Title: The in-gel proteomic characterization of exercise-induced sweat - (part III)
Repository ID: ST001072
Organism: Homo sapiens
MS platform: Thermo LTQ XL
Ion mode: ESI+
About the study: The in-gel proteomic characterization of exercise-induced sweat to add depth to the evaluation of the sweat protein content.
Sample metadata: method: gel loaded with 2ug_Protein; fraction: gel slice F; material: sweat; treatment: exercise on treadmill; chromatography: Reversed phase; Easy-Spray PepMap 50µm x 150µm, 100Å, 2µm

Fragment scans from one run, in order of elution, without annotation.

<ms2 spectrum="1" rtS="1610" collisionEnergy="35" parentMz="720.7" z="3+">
<m_z>430.3 505.0 554.6 628.4 629.4 645.0 766.9 767.7 831.2 866.3 954.6 1007.9 1008.7 1053.6</m_z>
<i>37.08 17.13 27.98 100.00 34.96 43.46 92.58 74.46 19.27 71.73 35.79 28.03 17.60 19.57</i>
</ms2>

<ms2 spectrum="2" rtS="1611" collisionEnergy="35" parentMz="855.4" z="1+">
<m_z>383.2 400.2 612.5 708.4 740.6 757.4 766.6 783.5 820.5 821.4 827.5 838.4</m_z>
<i>4.25 23.21 11.81 4.63 6.81 7.99 4.91 36.23 4.19 9.01 6.11 100.00</i>
</ms2>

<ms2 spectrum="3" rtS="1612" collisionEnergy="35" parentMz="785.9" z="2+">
<m_z>416.3 517.4 667.5 668.9 685.5 735.3 768.0 776.9 836.5 965.5 1094.5 1137.4 1223.5 1424.7</m_z>
<i>39.26 33.15 30.47 52.10 100.00 54.49 28.49 26.27 85.74 32.91 43.60 30.27 32.67 38.65</i>
</ms2>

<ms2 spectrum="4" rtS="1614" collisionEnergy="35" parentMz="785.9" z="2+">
<m_z>416.3 517.4 667.5 669.0 685.5 735.3 768.0 836.5 886.3 965.6 1094.6 1137.4 1223.6 1424.6</m_z>
<i>36.45 36.25 32.71 47.53 100.00 45.48 24.93 81.98 23.29 32.54 39.23 25.02 30.81 36.60</i>
</ms2>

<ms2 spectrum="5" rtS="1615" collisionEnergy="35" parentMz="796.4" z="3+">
<m_z>430.3 609.4 667.9 766.9 767.7 779.5 853.5 854.9 855.6 856.6 944.3 954.5 979.8 1053.7</m_z>
<i>28.93 17.83 18.29 100.00 74.12 22.63 16.21 16.38 93.21 31.98 26.71 30.42 65.28 20.51</i>
</ms2>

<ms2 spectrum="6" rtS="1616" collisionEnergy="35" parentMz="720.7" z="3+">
<m_z>430.3 554.5 628.4 629.4 645.1 758.3 766.9 767.7 853.5 866.3 954.6 1007.9 1008.7 1053.6</m_z>
<i>33.52 28.10 100.00 30.62 41.87 15.72 92.24 59.08 19.49 67.19 32.03 27.64 19.76 16.02</i>
</ms2>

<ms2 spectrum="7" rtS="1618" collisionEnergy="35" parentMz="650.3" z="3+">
<m_z>581.1 603.4 638.8 665.1 703.2 771.3 772.6 796.9 797.7 829.6 846.5 852.7 861.5 862.1</m_z>
<i>100.00 10.33 39.09 9.72 51.66 40.21 12.66 30.69 21.92 9.46 10.83 10.27 27.51 18.10</i>
</ms2>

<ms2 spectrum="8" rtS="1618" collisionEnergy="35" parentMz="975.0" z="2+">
<m_z>603.4 771.4 797.2 829.5 846.5 861.7 902.2 957.4 958.2 1160.7 1161.7 1275.6 1328.7 1329.7</m_z>
<i>52.49 27.37 51.42 19.98 23.68 20.81 16.60 100.00 60.40 81.20 33.74 19.82 20.23 36.94</i>
</ms2>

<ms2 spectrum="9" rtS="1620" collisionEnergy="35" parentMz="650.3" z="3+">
<m_z>580.9 581.6 603.5 638.7 665.0 694.1 703.0 768.6 771.4 797.1 829.5 846.5 852.6 861.6</m_z>
<i>100.00 14.10 13.79 49.34 15.31 11.02 63.18 10.85 51.61 64.65 10.84 13.90 13.24 60.55</i>
</ms2>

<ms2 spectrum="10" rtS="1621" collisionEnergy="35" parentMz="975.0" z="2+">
<m_z>603.4 771.4 797.1 829.6 846.6 902.2 956.9 957.8 958.7 1160.7 1161.7 1275.7 1328.7 1329.7</m_z>
<i>46.90 26.78 43.36 16.11 20.24 15.56 42.92 100.00 14.73 86.38 29.93 15.78 20.40 36.16</i>
</ms2>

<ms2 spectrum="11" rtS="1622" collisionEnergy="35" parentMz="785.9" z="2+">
<m_z>416.3 517.4 667.5 668.9 685.5 735.3 767.7 768.6 777.0 836.5 965.5 1094.5 1223.6 1424.6</m_z>
<i>33.96 33.57 26.49 43.73 100.00 44.53 50.83 51.27 47.71 80.13 35.69 43.48 30.81 36.23</i>
</ms2>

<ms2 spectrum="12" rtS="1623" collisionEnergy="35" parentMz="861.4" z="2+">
<m_z>544.2 581.0 603.4 792.3 797.2 843.3 844.1 846.5 852.4 853.1 974.6 1101.4 1160.7 1161.8</m_z>
<i>22.42 100.00 72.66 23.22 37.06 46.70 84.86 42.33 99.90 32.64 26.76 40.94 61.33 28.05</i>
</ms2>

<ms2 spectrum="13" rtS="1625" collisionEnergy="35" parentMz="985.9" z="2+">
<m_z>603.5 793.6 794.4 808.1 811.2 904.2 913.3 959.2 967.4 968.5 1160.7 1182.7 1350.7 1351.6</m_z>
<i>9.52 4.14 14.97 11.84 5.98 8.15 30.05 5.46 10.29 100.00 21.45 4.44 5.27 10.42</i>
</ms2>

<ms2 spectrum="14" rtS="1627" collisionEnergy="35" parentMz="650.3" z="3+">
<m_z>581.0 603.5 638.6 664.8 702.9 718.5 768.5 771.4 772.5 797.2 846.6 852.5 861.6 957.5</m_z>
<i>100.00 13.73 46.24 14.64 49.15 9.34 9.77 48.58 10.77 51.07 14.69 13.33 50.83 11.45</i>
</ms2>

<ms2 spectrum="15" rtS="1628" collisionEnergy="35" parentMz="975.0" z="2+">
<m_z>603.4 718.4 771.3 796.9 829.4 846.6 902.0 956.5 957.4 958.3 1160.6 1275.6 1328.7 1329.6</m_z>
<i>49.07 15.43 25.76 35.99 16.67 27.12 15.30 23.51 100.00 26.10 92.87 18.91 23.91 32.54</i>
</ms2>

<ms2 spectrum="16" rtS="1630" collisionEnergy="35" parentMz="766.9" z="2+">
<m_z>430.2 501.3 694.0 748.4 749.2 755.4 757.9 758.6 890.6 954.5 961.6 1090.7 1103.7 1276.7</m_z>
<i>47.44 21.26 14.38 27.12 60.79 18.74 100.00 16.76 24.89 14.78 29.98 15.56 40.92 39.23</i>
</ms2>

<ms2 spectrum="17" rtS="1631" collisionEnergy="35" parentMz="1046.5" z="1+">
<m_z>802.6 913.6 931.5 1027.8 1028.7 1029.6</m_z>
<i>47.73 15.30 100.00 10.04 19.52 27.08</i>
</ms2>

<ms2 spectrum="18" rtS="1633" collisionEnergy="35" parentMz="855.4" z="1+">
<m_z>400.2 612.4 708.4 727.5 740.5 757.5 766.6 783.5 820.6 821.5 827.6 836.4 837.6 838.5</m_z>
<i>32.08 12.79 5.60 4.65 10.98 9.76 9.17 44.02 6.04 10.61 8.17 8.87 24.06 100.00</i>
</ms2>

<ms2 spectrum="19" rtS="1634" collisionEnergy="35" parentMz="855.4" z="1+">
<m_z>400.2 612.4 708.4 723.4 740.5 757.5 766.6 783.5 820.4 821.5 827.6 836.7 838.4</m_z>
<i>28.54 10.93 5.67 4.16 8.37 8.92 7.81 34.20 4.76 7.50 6.81 6.92 100.00</i>
</ms2>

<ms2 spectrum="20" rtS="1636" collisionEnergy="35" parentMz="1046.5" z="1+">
<m_z>802.5 913.5 931.5 1027.8 1028.8 1029.6</m_z>
<i>42.33 15.81 100.00 10.56 19.95 23.45</i>
</ms2>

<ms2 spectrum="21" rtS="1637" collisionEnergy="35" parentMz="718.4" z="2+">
<m_z>430.3 603.4 699.7 700.5 709.5 766.5 853.5 935.6 954.6 1006.6 1007.7 1053.6 1054.8 1152.7</m_z>
<i>68.46 22.91 24.12 49.19 33.72 22.40 28.32 22.61 64.79 100.00 30.10 54.44 20.24 23.07</i>
</ms2>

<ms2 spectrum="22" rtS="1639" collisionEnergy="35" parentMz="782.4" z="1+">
<m_z>333.3 432.1 444.2 450.2 480.3 489.3 573.2 591.3 600.3 608.4 618.3 636.4 763.6 764.4</m_z>
<i>91.31 43.95 23.74 27.49 47.22 24.33 24.01 48.17 39.53 63.23 68.31 84.77 44.19 100.00</i>
</ms2>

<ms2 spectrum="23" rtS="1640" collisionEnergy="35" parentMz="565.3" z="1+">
<m_z>175.2 225.2 235.2 268.2 269.2 286.2 321.2 391.3 530.4 531.4 546.8 547.6 548.4 555.4</m_z>
<i>18.47 9.01 11.05 14.05 11.16 25.07 8.84 7.98 28.52 11.40 13.38 32.25 100.00 11.26</i>
</ms2>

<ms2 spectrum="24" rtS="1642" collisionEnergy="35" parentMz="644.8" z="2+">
<m_z>304.3 375.1 474.2 479.3 581.1 602.4 626.3 627.1 715.4 771.4 797.3 802.6 896.5 1046.6</m_z>
<i>30.98 87.55 82.42 66.70 75.83 100.00 25.63 59.08 36.30 50.05 29.66 60.35 76.51 33.67</i>
</ms2>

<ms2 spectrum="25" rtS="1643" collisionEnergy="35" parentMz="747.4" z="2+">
<m_z>213.1 633.1 641.4 681.1 689.9 690.5 729.4 730.3 738.6 1263.7 1264.7 1265.7 1281.7 1282.7</m_z>
<i>15.59 16.92 10.89 40.19 26.44 17.87 13.73 19.60 58.98 78.86 63.38 11.18 100.00 59.33</i>
</ms2>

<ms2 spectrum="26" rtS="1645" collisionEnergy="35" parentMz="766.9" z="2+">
<m_z>430.3 501.4 694.2 748.5 749.3 750.2 755.4 757.9 758.6 761.5 890.6 961.5 1103.7 1276.7</m_z>
<i>27.88 12.36 12.70 16.71 47.19 12.78 14.03 100.00 39.94 11.96 13.89 12.87 21.04 18.20</i>
</ms2>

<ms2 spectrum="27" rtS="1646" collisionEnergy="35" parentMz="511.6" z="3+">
<m_z>381.4 430.2 479.5 493.2 494.1 499.8 501.5 552.6 565.4 629.3 670.1 718.7 761.5 772.4</m_z>
<i>100.00 26.64 77.15 20.45 24.89 41.26 38.33 28.76 37.06 25.46 36.50 99.66 29.25 20.64</i>
</ms2>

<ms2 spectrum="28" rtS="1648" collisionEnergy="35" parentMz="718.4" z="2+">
<m_z>430.3 501.3 603.5 699.6 700.6 708.6 709.6 853.5 883.5 935.5 954.5 1006.6 1053.7 1152.7</m_z>
<i>78.08 41.33 26.07 33.62 62.01 32.64 27.59 32.45 50.73 31.84 76.61 100.00 52.49 24.45</i>
</ms2>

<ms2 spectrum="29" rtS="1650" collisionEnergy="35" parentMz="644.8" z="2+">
<m_z>375.2 474.4 479.3 536.7 580.9 581.6 602.5 626.8 771.3 772.4 802.5 861.7 896.5 957.5</m_z>
<i>37.01 31.79 100.00 19.52 54.83 67.09 33.08 33.54 65.23 27.59 22.47 17.27 29.83 26.05</i>
</ms2>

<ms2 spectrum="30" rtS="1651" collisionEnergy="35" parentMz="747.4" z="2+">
<m_z>213.2 633.0 681.1 689.9 728.7 729.7 738.5 1149.7 1167.7 1246.6 1263.6 1264.7 1281.6 1282.7</m_z>
<i>10.59 10.50 30.25 26.34 7.94 19.80 11.22 11.32 11.12 15.19 87.21 22.75 100.00 8.87</i>
</ms2>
